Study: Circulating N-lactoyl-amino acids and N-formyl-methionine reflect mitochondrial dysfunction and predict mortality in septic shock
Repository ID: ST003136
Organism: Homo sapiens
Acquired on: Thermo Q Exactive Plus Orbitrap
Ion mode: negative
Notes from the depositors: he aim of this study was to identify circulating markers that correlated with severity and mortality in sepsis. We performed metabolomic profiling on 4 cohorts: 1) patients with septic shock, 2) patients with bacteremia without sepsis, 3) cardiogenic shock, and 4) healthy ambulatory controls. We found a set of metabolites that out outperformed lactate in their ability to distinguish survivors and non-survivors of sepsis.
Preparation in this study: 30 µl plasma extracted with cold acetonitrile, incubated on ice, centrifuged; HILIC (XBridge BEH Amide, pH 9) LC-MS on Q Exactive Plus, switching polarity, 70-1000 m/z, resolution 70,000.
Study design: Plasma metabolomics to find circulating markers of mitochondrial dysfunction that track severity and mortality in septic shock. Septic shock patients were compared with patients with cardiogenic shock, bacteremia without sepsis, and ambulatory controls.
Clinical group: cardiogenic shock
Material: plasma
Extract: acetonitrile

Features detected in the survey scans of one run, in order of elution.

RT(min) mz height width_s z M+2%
5.26 358.036 5.1e5 8 - -
5.26 122.000 4.5e5 5 - -
5.26 200.986 4.1e5 4 - -
5.26 112.999 4.0e5 5 - -
5.26 158.082 3.3e5 6 - -
5.26 87.020 3.2e5 4 - -
5.26 172.025 2.9e5 4 - -
5.26 199.011 2.8e5 4 - -
5.26 285.002 2.6e5 5 - -
5.26 372.043 2.2e5 4 - -
5.26 140.010 1.9e5 4 - -
5.26 156.005 1.4e5 5 - -
5.26 222.070 9.8e4 7 - -
5.28 334.042 4.2e5 6 - -
5.28 96.960 1.6e5 5 - -
5.28 156.012 1.2e5 30 - -
5.28 152.010 1.1e5 7 - -
5.28 127.015 7.8e4 13 - -
5.30 187.098 4.2e5 5 - -
5.30 503.078 2.2e5 6 - -
5.30 211.028 1.2e5 10 - -
5.30 230.017 6.5e4 5 - -
5.30 239.056 6.1e4 5 - -
5.32 131.035 6.8e5 13 - -
5.32 167.095 3.6e5 6 - -
5.32 209.067 3.1e5 8 - -
5.32 525.060 2.6e5 6 - -
5.32 167.033 2.3e5 7 - -
5.32 693.088 1.6e5 6 - -
5.32 202.998 7.5e4 6 - -
5.32 250.982 7.3e4 6 - -
5.32 157.087 6.1e4 11 - -
5.32 312.823 5.6e4 13 - -
5.32 156.001 5.1e4 10 - -
5.32 92.975 4.5e4 10 - -
5.34 547.042 5.8e5 5 - -
5.34 239.004 2.4e5 6 - -
5.34 333.069 2.1e5 5 - -
5.34 293.115 1.3e5 5 - -
5.34 715.071 1.0e5 6 - -
5.34 283.030 8.7e4 6 - -
5.34 359.036 8.6e4 7 - -
5.34 199.170 5.1e4 14 - -
5.34 171.041 4.5e4 5 - -
5.36 189.003 6.2e5 7 - -
5.36 373.006 6.0e5 5 - -
5.36 329.100 5.1e5 6 - -
5.36 293.069 4.4e5 5 - -
5.36 160.062 2.9e5 6 - -
5.36 322.083 2.3e5 12 - -
5.36 279.053 2.3e5 5 - -
5.36 134.895 2.0e5 4 - -
5.36 563.016 1.6e5 4 - -
5.36 224.980 1.5e5 4 - -
5.36 194.906 1.3e5 7 - -
5.36 230.067 9.1e4 7 - -
5.36 415.184 9.0e4 6 - -
5.36 359.099 9.0e4 5 - -
5.36 253.093 8.0e4 9 - -
5.36 215.093 7.2e4 9 - -
5.36 148.041 5.7e4 12 - -
5.36 145.051 5.6e4 10 - -
5.36 313.114 3.3e4 7 - -
5.38 335.129 4.9e5 4 - -
5.38 157.062 2.4e5 6 - -
5.38 315.094 2.1e5 5 - -
5.38 204.977 1.7e5 5 - -
5.38 135.025 1.7e5 6 - -
5.38 394.136 9.7e4 4 - -
5.38 159.077 8.4e4 5 - -
5.38 96.970 6.1e4 9 - -
5.38 185.082 5.5e4 5 - -
5.40 373.126 6.3e5 6 - -
5.40 367.105 5.4e5 6 - -
5.40 141.067 3.7e5 6 - -
5.40 155.046 3.0e5 6 - -
5.40 379.146 1.8e5 4 - -
5.40 264.998 1.4e5 7 - -
5.40 366.109 1.3e5 5 - -
5.40 302.954 1.1e5 4 - -
5.40 278.929 9.4e4 7 - -
5.40 135.083 6.8e4 6 - -
5.40 400.931 6.3e4 7 - -
5.40 220.887 6.3e4 7 - -
5.40 126.905 6.2e4 11 - -
5.40 106.041 4.2e4 11 - -
5.42 191.056 2.9e5 5 - -
5.42 116.960 2.6e5 8 - -
5.42 94.981 2.2e5 12 - -
5.42 137.024 1.1e5 20 - -
5.42 84.009 1.1e5 5 - -
5.42 118.051 1.1e5 5 - -
5.42 146.082 9.8e4 6 - -
5.42 172.958 8.4e4 6 - -
5.42 138.020 7.6e4 16 - -
5.42 196.984 4.9e4 5 - -
5.44 181.072 6.8e5 6 - -
5.44 200.033 2.3e5 6 - -
5.44 123.009 6.6e4 14 - -
5.44 492.837 5.9e4 6 - -
5.44 352.868 5.4e4 6 - -
5.46 337.055 5.4e5 5 - -
5.46 132.947 4.2e5 13 - -
5.46 187.001 4.1e5 6 - -
5.46 343.074 3.5e5 5 - -
5.46 238.093 2.9e5 5 - -
5.46 190.011 2.9e5 6 - -
5.46 244.114 1.6e5 6 - -
5.46 277.033 1.5e5 6 - -
5.46 214.049 1.3e5 12 - -
5.46 233.007 1.2e5 8 - -
5.46 212.033 1.1e5 8 - -
5.46 168.991 1.1e5 5 - -
5.46 392.938 9.9e4 13 - -
5.46 435.031 9.0e4 6 - -
5.46 217.012 8.9e4 15 - -
5.46 441.051 7.0e4 6 - -
5.48 108.013 7.6e5 6 - -
5.48 205.990 6.7e5 6 - -
5.48 490.857 5.8e5 15 1 -
5.48 336.971 5.3e5 12 - -
5.48 434.948 3.6e5 10 - -
5.48 604.866 3.5e5 12 1 43
5.48 356.941 3.4e5 12 - -
5.48 143.970 2.8e5 13 - -
5.48 214.956 1.9e5 15 - -
5.48 132.067 1.4e5 10 - -
5.48 650.852 1.4e5 12 - -
5.48 532.925 1.3e5 8 - -
5.48 134.944 1.2e5 15 - -
5.48 534.883 1.1e5 9 - -
5.48 644.801 1.0e5 14 - -
5.48 290.089 9.7e4 5 - -
5.48 158.922 9.1e4 15 - -
5.48 230.043 8.8e4 9 - -
5.48 352.725 8.6e4 9 - -
5.48 328.901 8.2e4 7 - -
5.48 338.969 7.8e4 9 - -
5.48 742.777 7.2e4 12 - -
5.48 436.947 6.7e4 5 - -
5.48 141.955 5.7e4 15 - -
5.50 588.834 6.9e5 13 1 41
5.50 452.902 5.5e5 13 1 33
5.50 744.853 4.9e5 8 1 45
5.50 550.878 4.8e5 12 1 34
5.50 784.788 4.6e5 12 1 51
5.50 338.929 4.2e5 10 - -
5.50 187.109 4.2e5 7 - -
5.50 97.977 4.0e5 12 - -
5.50 238.994 4.0e5 12 - -
5.50 454.919 3.7e5 10 1 -
5.50 256.948 2.9e5 15 - -
5.50 116.979 2.6e5 18 - -
5.50 354.925 2.6e5 13 - -
5.50 648.853 2.6e5 12 - -
5.50 160.993 2.4e5 12 - -
5.50 882.765 2.2e5 10 - -
5.50 285.086 2.1e5 6 - -
5.50 552.896 2.0e5 9 - -
5.50 436.906 1.9e5 10 - -
5.50 842.830 1.4e5 7 - -
5.50 238.026 1.3e5 5 - -
5.50 690.809 1.1e5 10 - -
5.50 510.885 1.0e5 9 - -
5.50 340.927 9.9e4 9 - -
5.50 391.896 9.9e4 14 - -
5.50 171.006 9.8e4 13 - -
5.50 293.919 9.7e4 16 - -
5.50 173.082 9.5e4 7 - -
5.50 650.876 8.6e4 6 - -
5.50 844.829 8.0e4 5 - -
5.50 356.923 7.2e4 10 - -
5.50 980.742 7.1e4 5 - -
5.50 748.850 5.1e4 7 - -
5.52 335.930 7.1e5 10 1 19
5.52 228.028 5.1e5 7 - -
5.52 433.907 2.8e5 10 - -
5.52 187.997 2.3e5 6 - -
5.52 237.953 1.9e5 12 - -
5.52 531.884 1.5e5 8 - -
5.52 776.889 1.4e5 5 - -
5.52 715.838 1.1e5 6 - -
5.52 466.985 8.8e4 8 - -
5.52 412.908 8.5e4 12 - -
5.52 113.001 7.4e4 10 - -
5.52 134.047 7.0e4 22 - -
5.52 265.044 6.7e4 8 - -
5.52 199.038 6.0e4 12 - -
5.54 417.019 7.4e5 5 - -
5.54 577.926 7.3e5 6 1 33
5.54 342.971 6.9e5 6 - -
5.54 511.985 6.4e5 5 - -
5.54 440.948 6.0e5 6 - -
5.54 172.012 5.9e5 6 - -
5.54 316.031 4.8e5 6 - -
5.54 170.044 4.4e5 7 - -
5.54 678.913 4.3e5 6 - -
5.54 514.995 4.2e5 5 - -
5.54 339.961 4.2e5 6 - -
5.54 319.041 3.5e5 5 - -
